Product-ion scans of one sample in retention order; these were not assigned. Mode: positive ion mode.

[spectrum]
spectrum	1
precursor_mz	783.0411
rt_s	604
#peak_mz|Height
81.0319|10.2
87.0435|100.0
88.0469|10.7
117.0910|17.3
175.1317|21.5
200.1225|11.2
203.1278|64.7
229.1439|11.7
233.1753|9.9
261.1718|16.6
262.1749|8.1
319.2141|9.0
417.2441|18.9
649.4147|8.9
762.5212|9.1
765.5015|9.4
779.5139|10.2
783.0296|8.2

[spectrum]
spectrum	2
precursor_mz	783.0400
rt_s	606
#peak_mz|Height
87.0440|100.0
88.0491|6.0
115.0771|5.1
117.0914|16.1
145.0861|15.2
175.1340|5.0
200.1221|15.7
203.1289|37.0
233.1777|6.7
261.1700|19.4
319.2108|6.3
341.1877|6.0
359.2039|5.1
417.2408|5.8
475.2856|6.6
762.5215|7.4
780.5124|5.0
783.0385|6.7

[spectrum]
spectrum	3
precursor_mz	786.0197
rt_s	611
#peak_mz|Height
87.0444|22.1
88.0460|2.1
145.0859|2.5
200.1216|6.4
203.1289|9.0
229.1410|2.7
261.1708|2.3
319.2098|3.1
341.1940|2.0
533.3248|2.3
762.5088|2.9
764.5259|2.5
782.8591|9.1
783.1852|8.6
783.5333|9.2
783.8569|3.3
784.1915|2.6
786.0164|100.0

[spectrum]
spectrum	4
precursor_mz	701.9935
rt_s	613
#peak_mz|Height
87.0467|11.5
99.0807|20.9
115.0756|23.8
117.0882|12.9
157.1231|82.2
158.1282|11.6
215.1644|20.3
226.9516|68.9
681.4608|21.6
698.4514|100.0
698.9573|79.6
699.4520|72.0
699.9565|12.9
700.4683|11.6

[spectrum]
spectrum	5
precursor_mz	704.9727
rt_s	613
#peak_mz|Height
87.0427|3.1
90.9799|3.2
99.0796|2.9
115.0735|3.1
157.1242|20.2
158.9648|6.4
175.1361|3.0
215.1653|5.6
226.9532|21.7
295.1866|4.1
371.2459|3.0
429.2838|5.8
681.9694|5.5
702.4695|3.3
704.9758|100.0

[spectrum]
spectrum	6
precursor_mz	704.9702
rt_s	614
#peak_mz|Height
99.0839|4.6
115.0757|6.1
157.1224|22.3
158.1249|4.6
158.9633|6.0
177.1167|4.1
184.0753|3.8
226.9528|16.0
294.9406|3.8
681.4805|7.4
704.9725|100.0

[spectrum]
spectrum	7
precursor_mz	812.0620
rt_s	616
#peak_mz|Height
81.0312|5.8
87.0443|100.0
117.0902|9.7
145.0876|14.2
175.1324|10.1
200.1239|14.2
203.1281|44.2
226.9563|6.9
229.1430|8.1
233.1735|14.1
258.1607|5.7
261.1743|10.5
319.2108|11.2
417.2477|8.1
475.2920|7.9
573.3581|6.1
792.0349|8.2
812.0599|8.3

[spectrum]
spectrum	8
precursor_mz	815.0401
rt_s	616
#peak_mz|Height
87.0441|30.5
145.0876|5.1
200.1210|3.1
203.1274|8.8
226.9505|1.7
229.1449|2.7
255.1577|1.8
258.1618|1.9
261.1711|3.7
319.2169|2.1
341.1934|3.5
475.2924|2.5
649.4127|1.9
765.4932|2.4
791.5374|2.0
812.5553|2.8
813.0584|3.3
815.0396|100.0

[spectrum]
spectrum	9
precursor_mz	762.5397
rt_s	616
#peak_mz|Height
87.0443|54.4
117.0909|90.6
175.1357|100.0
226.9511|43.9
233.1759|62.2
331.2176|46.4
380.2483|62.2
389.2518|69.3
409.2688|69.6
438.2891|55.8
467.3103|61.9
496.3280|87.8
525.3525|69.0
525.8567|50.5
563.3753|51.7
621.4256|53.0
679.4554|48.6
737.4950|73.2

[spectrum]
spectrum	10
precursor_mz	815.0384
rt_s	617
#peak_mz|Height
87.0442|37.0
88.0475|3.3
145.0866|3.7
200.1230|5.3
203.1286|9.0
204.1311|1.9
229.1458|3.6
261.1714|3.9
319.2132|3.0
417.2461|2.3
475.2856|2.4
533.3313|2.6
591.3766|2.0
791.5217|1.9
812.0574|5.3
812.5625|3.5
813.0692|1.9
815.0380|100.0

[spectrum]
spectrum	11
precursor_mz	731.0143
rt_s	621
#peak_mz|Height
87.0456|19.2
99.0807|7.5
117.0930|7.4
157.1229|36.7
158.9638|10.2
215.1682|12.3
226.9540|13.8
233.1767|8.9
727.4720|100.0
727.9780|81.7
728.4820|61.9
728.9774|23.4

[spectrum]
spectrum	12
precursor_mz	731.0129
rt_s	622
#peak_mz|Height
99.0806|10.7
157.1219|76.9
158.1278|7.5
175.1341|10.6
215.1622|17.9
216.9230|9.1
226.9535|11.7
371.2360|9.1
710.4947|7.4
711.0006|8.5
711.4962|7.7
727.4722|81.3
727.9767|100.0
728.4794|41.5
728.9914|20.6
729.4633|8.3

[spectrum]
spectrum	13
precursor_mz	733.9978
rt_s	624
#peak_mz|Height
81.0314|4.5
87.0455|5.2
99.0795|5.7
115.0753|5.3
157.1241|18.3
158.1279|3.6
158.9647|3.0
177.1180|3.4
215.1641|5.2
216.9223|2.7
226.9521|11.6
353.2327|3.0
429.2805|3.8
698.9645|2.7
733.9933|100.0

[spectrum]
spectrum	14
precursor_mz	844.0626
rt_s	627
#peak_mz|Height
87.0440|28.4
117.0912|3.0
175.1352|2.5
200.1236|2.8
203.1282|9.6
204.1320|1.8
226.9530|2.1
229.1416|3.3
261.1717|3.3
319.2130|2.1
341.1926|2.2
649.4181|2.0
821.0615|2.1
841.0864|3.0
841.2271|3.6
841.5833|6.8
841.9078|2.3
844.0610|100.0

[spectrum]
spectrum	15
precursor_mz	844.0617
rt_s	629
#peak_mz|Height
87.0441|23.0
117.0903|2.5
145.0879|4.4
200.1218|5.8
203.1291|6.8
255.1571|1.9
261.1760|2.0
319.2154|3.6
341.1943|2.2
359.2035|2.4
417.2499|2.4
475.2899|2.0
533.3339|1.9
707.4524|2.8
841.0871|4.6
841.2405|2.5
841.5812|4.9
844.0610|100.0

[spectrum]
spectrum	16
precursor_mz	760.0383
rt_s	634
#peak_mz|Height
99.0803|29.8
117.0922|25.1
157.1245|63.8
186.1279|17.1
216.9218|17.8
226.9540|31.1
233.1746|18.4
313.2028|16.7
380.2463|17.7
409.2674|20.0
438.2890|22.1
467.3106|20.0
496.3290|19.2
737.4968|20.0
756.4940|67.6
756.9986|100.0
757.5029|43.6
758.0027|24.2

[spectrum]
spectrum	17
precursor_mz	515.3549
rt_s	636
#peak_mz|Height
90.9768|5.8
107.9664|5.4
158.9642|11.9
175.0353|8.0
184.8886|6.6
226.9473|8.0
469.3161|6.0
513.4163|6.0
515.3563|100.0

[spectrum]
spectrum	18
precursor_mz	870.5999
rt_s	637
#peak_mz|Height
87.0442|100.0
117.0916|14.5
145.0858|11.6
157.1261|9.0
175.1334|13.5
186.1244|5.0
200.1215|17.2
203.1280|32.5
226.9516|11.6
229.1441|11.8
233.1767|6.5
258.1665|6.6
261.1724|16.5
319.2166|6.5
341.1915|8.0
399.2250|5.3
475.2899|5.8
870.5964|9.1

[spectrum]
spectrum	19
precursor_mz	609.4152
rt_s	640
#peak_mz|Height
87.0440|13.6
90.9768|6.2
158.9631|6.8
200.9525|10.4
216.9241|5.5
226.9509|5.2
309.2838|4.3
371.2339|5.0
389.2499|7.4
447.2926|5.1
448.2953|4.6
505.3456|5.2
563.3853|4.3
606.4164|7.5
609.4112|100.0

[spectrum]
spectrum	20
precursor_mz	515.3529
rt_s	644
#peak_mz|Height
90.9758|4.7
158.9655|14.4
175.0337|5.9
226.9580|11.0
515.3533|100.0

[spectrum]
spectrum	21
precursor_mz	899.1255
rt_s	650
#peak_mz|Height
81.0325|10.8
87.0444|100.0
117.0907|11.0
145.0850|13.5
157.1231|13.3
175.1323|9.7
200.1230|25.3
203.1309|56.8
204.1327|8.8
226.9526|25.6
229.1438|21.7
233.1763|7.8
261.1722|13.0
310.2810|7.0
319.2121|9.9
352.8994|6.8
362.9312|7.2
899.1257|20.3

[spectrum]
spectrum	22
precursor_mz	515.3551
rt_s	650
#peak_mz|Height
90.9759|13.5
158.9660|13.6
175.9543|5.9
226.9537|5.9
243.9440|6.0
469.3135|6.0
513.4149|5.3
515.3561|100.0

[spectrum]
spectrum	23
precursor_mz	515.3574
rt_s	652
#peak_mz|Height
90.9767|12.4
107.9690|4.7
158.9662|14.1
175.0327|4.8
226.9501|9.1
243.9430|4.9
513.4240|4.5
515.3567|100.0

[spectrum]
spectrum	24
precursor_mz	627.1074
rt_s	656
#peak_mz|Height
80.9476|16.7
87.0458|16.2
90.9785|26.3
117.0918|27.0
157.1197|16.2
158.9653|59.8
216.9211|97.9
218.9195|28.3
226.9521|100.0
371.2406|20.0
380.7498|19.5
389.2558|20.5
409.2743|16.5
438.2907|24.6
447.2928|33.5
505.3346|64.3
621.4223|27.0
625.4030|31.2

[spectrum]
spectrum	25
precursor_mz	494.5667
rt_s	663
#peak_mz|Height
90.9769|16.5
158.9641|21.1
226.9516|7.5
494.5666|100.0

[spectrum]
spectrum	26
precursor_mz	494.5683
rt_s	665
#peak_mz|Height
90.9764|14.9
158.9646|24.4
226.9501|9.6
270.3190|2.9
494.5666|100.0

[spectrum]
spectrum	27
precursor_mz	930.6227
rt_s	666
#peak_mz|Height
87.0438|22.2
117.0907|6.0
145.0849|5.1
200.1222|4.3
203.1277|14.9
216.9248|6.9
226.9488|10.9
229.1414|8.4
258.1655|5.5
261.1699|5.2
309.2801|7.8
417.2439|4.6
591.3640|4.2
928.1406|10.0
928.6129|6.6
928.6570|7.8
929.1057|7.2
930.6210|100.0

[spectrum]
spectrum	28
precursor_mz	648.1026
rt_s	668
#peak_mz|Height
81.0292|5.7
87.0439|6.0
117.0907|8.5
157.1046|5.3
158.9652|8.5
175.0360|5.1
226.9524|10.4
242.9256|5.6
380.2427|5.5
389.2511|6.3
409.2643|5.5
447.2893|9.6
467.3135|6.8
505.3348|6.2
621.4205|10.3
622.4299|5.9
646.4268|26.1
648.1094|100.0

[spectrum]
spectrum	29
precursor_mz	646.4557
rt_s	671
#peak_mz|Height
87.0438|48.6
117.0907|43.4
157.1203|37.9
158.9638|39.2
175.1332|72.2
226.9499|46.5
233.1758|41.0
371.2449|41.0
380.2491|46.2
409.2711|100.0
438.2930|44.1
438.7942|41.9
447.2899|84.7
467.3081|44.4
496.3318|39.2
505.3367|83.8
563.3803|80.1
621.4244|50.2

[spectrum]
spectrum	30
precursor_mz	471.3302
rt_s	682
#peak_mz|Height
134.0223|4.9
135.0034|5.1
469.3810|5.0
471.3276|100.0

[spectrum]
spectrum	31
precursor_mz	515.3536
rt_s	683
#peak_mz|Height
90.9760|8.8
158.9665|14.7
175.0350|4.1
226.9523|14.0
240.9656|4.2
242.9263|4.6
469.3117|5.2
515.3560|100.0

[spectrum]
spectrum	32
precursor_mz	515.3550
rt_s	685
#peak_mz|Height
90.9762|9.5
107.9688|9.8
158.9643|34.3
175.0340|6.4
176.0682|9.9
226.9511|12.1
469.3139|7.0
515.3570|100.0

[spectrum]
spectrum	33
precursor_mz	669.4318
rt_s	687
#peak_mz|Height
87.0424|3.2
90.9767|4.1
158.9640|13.9
226.9521|29.9
311.2947|2.5
438.2907|2.7
467.8066|2.4
646.4239|2.7
648.1172|2.8
651.4432|2.8
666.4283|2.2
666.4614|3.2
666.7750|55.8
667.1081|69.2
667.2483|2.6
667.4498|100.0
667.7901|93.2
669.4342|28.1

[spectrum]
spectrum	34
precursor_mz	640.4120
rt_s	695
#peak_mz|Height
90.9744|7.6
158.9658|7.2
160.9679|5.2
162.9994|9.3
226.9538|13.1
311.2914|5.7
617.3942|5.5
637.4327|6.7
640.4136|100.0

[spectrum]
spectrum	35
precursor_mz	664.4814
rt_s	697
#peak_mz|Height
87.0420|23.2
158.9634|44.3
175.1334|17.6
226.9530|100.0
380.2442|25.1
389.2520|36.3
409.2673|32.5
438.2877|40.6
447.2931|33.8
467.3145|31.4
495.2631|34.2
496.2736|16.8
496.3261|27.7
505.3288|22.5
525.3503|22.7
551.3298|23.4
563.3760|17.4
621.4121|29.8

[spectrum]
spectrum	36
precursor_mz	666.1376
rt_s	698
#peak_mz|Height
87.0440|30.0
117.0931|27.6
158.9646|34.2
186.1256|14.1
226.9511|100.0
351.2310|16.5
389.2524|19.4
409.2683|19.1
409.7697|13.7
438.2917|17.3
447.2916|29.0
467.3090|28.2
467.8112|23.0
505.3307|27.2
551.3272|18.5
563.3732|17.4
621.4164|29.6
622.4203|13.5

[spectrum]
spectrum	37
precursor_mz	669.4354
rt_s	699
#peak_mz|Height
87.0422|2.0
117.0885|2.4
158.9649|5.8
226.9518|13.8
389.2531|2.3
409.2645|3.0
438.2828|2.1
447.2883|3.4
496.3317|2.3
554.3731|2.2
563.3739|2.2
666.7737|19.7
667.0449|2.3
667.1086|23.0
667.4538|86.1
667.7905|100.0
669.4341|17.2

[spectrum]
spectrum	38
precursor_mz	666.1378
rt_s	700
#peak_mz|Height
87.0429|26.0
90.9746|19.9
117.0915|18.9
158.9646|29.6
226.9514|100.0
233.1747|12.8
389.2523|17.4
409.2686|29.9
438.2855|13.5
438.7892|18.7
447.2946|34.2
448.3034|12.9
467.3051|17.1
505.3273|39.6
525.3475|21.1
525.8608|12.8
563.3796|13.7
621.4255|15.0

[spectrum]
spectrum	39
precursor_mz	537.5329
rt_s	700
#peak_mz|Height
200.9513|2.1
254.2489|3.4
281.2972|12.2
282.2807|100.0
283.2831|17.5
284.2848|2.4
299.3056|23.5
300.3106|5.5
310.3118|3.1
537.5353|4.4

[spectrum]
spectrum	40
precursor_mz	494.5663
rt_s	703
#peak_mz|Height
90.9760|22.1
158.9652|36.8
226.9507|19.4
494.5673|100.0

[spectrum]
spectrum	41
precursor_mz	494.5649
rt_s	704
#peak_mz|Height
90.9776|24.2
158.9644|34.8
226.9531|15.5
494.5659|100.0

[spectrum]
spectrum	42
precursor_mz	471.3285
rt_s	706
#peak_mz|Height
90.9754|5.7
135.0056|6.3
158.9624|5.5
469.3167|6.1
471.3287|100.0

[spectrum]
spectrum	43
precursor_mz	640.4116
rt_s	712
#peak_mz|Height
87.0441|8.6
158.9673|14.3
216.9212|7.8
226.9552|21.6
230.9841|6.9
283.2630|8.1
298.9706|7.5
617.3972|9.1
637.4324|7.2
640.4121|100.0

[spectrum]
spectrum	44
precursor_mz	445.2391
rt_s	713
#peak_mz|Height
90.9767|10.8
107.9680|8.1
158.9641|5.8
175.0297|4.9
176.0671|5.8
399.2364|23.0
400.2394|7.5
443.2993|19.1
443.3361|16.2
445.2414|100.0

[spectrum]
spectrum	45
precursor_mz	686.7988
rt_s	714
#peak_mz|Height
87.0449|6.0
117.0902|3.9
226.9537|4.8
331.2157|3.3
371.2434|3.3
380.2497|5.1
389.2511|4.6
409.2707|3.0
438.2852|6.2
447.2903|6.4
467.3124|3.1
496.3351|3.3
505.3371|5.8
525.3515|3.0
563.3834|3.6
621.4152|6.3
679.4641|6.5
686.7994|100.0

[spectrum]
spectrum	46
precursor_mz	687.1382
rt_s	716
#peak_mz|Height
99.0806|3.2
117.0898|4.3
186.1241|4.6
226.9492|3.6
380.2496|6.4
389.2492|3.8
409.2681|6.9
438.2877|4.0
447.2929|5.2
467.3125|6.0
496.3279|5.6
505.3331|3.9
525.3535|5.4
563.3795|3.4
621.4158|4.1
679.4596|5.9
685.4354|4.0
687.1373|100.0

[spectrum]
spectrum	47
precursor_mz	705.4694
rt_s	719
#peak_mz|Height
87.0445|15.9
90.9770|10.2
158.9651|24.6
203.1273|5.8
216.9231|3.4
226.9525|100.0
261.1702|4.4
294.9395|6.1
362.9296|7.4
417.2452|3.2
430.9134|3.4
475.2842|3.7
686.8068|6.4
687.1358|8.5
687.4706|4.8
687.8000|3.5
690.1312|3.7
705.4690|77.4

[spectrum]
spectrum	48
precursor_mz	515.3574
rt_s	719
#peak_mz|Height
90.9770|11.7
107.9668|14.1
128.9532|4.9
158.9654|31.3
175.0318|4.6
176.0641|7.2
226.9539|10.8
513.3295|5.0
515.3573|100.0

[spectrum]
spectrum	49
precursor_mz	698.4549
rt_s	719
#peak_mz|Height
87.0442|15.0
90.9774|12.1
117.0900|4.2
158.9660|31.1
175.1344|6.8
203.1319|5.4
226.9525|100.0
294.9381|5.8
362.9213|4.9
430.9132|5.5
559.5230|4.4
695.4709|6.8
695.8024|6.9
696.4376|5.0
696.8033|4.6
698.4536|70.1

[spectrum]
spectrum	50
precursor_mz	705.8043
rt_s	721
#peak_mz|Height
87.0439|15.5
90.9775|7.7
158.9646|20.7
200.1225|4.7
203.1283|4.7
226.9522|74.8
261.1706|4.3
294.9461|3.7
298.9692|2.4
362.9275|8.9
417.2426|3.4
539.3491|2.4
649.4142|3.0
686.8004|5.0
687.1400|7.6
687.4736|3.9
690.1362|3.6
705.8017|100.0

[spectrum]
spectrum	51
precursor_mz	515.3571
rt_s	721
#peak_mz|Height
90.9765|15.9
107.9639|6.3
158.9642|17.1
175.0305|4.5
226.9528|16.8
243.9440|7.0
469.3127|4.6
515.3580|100.0

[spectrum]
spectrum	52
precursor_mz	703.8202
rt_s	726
#peak_mz|Height
87.0433|20.0
90.9763|8.3
117.0917|5.6
158.9641|21.5
200.1210|4.4
203.1274|5.0
226.9519|100.0
227.9547|3.3
230.9836|3.3
261.1721|5.1
294.9388|6.7
341.1864|4.2
362.9288|15.0
417.2372|3.7
430.9134|5.1
679.4582|3.7
690.1353|5.1
690.4560|4.8

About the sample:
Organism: Mus musculus
Instrument: maXis
Preparation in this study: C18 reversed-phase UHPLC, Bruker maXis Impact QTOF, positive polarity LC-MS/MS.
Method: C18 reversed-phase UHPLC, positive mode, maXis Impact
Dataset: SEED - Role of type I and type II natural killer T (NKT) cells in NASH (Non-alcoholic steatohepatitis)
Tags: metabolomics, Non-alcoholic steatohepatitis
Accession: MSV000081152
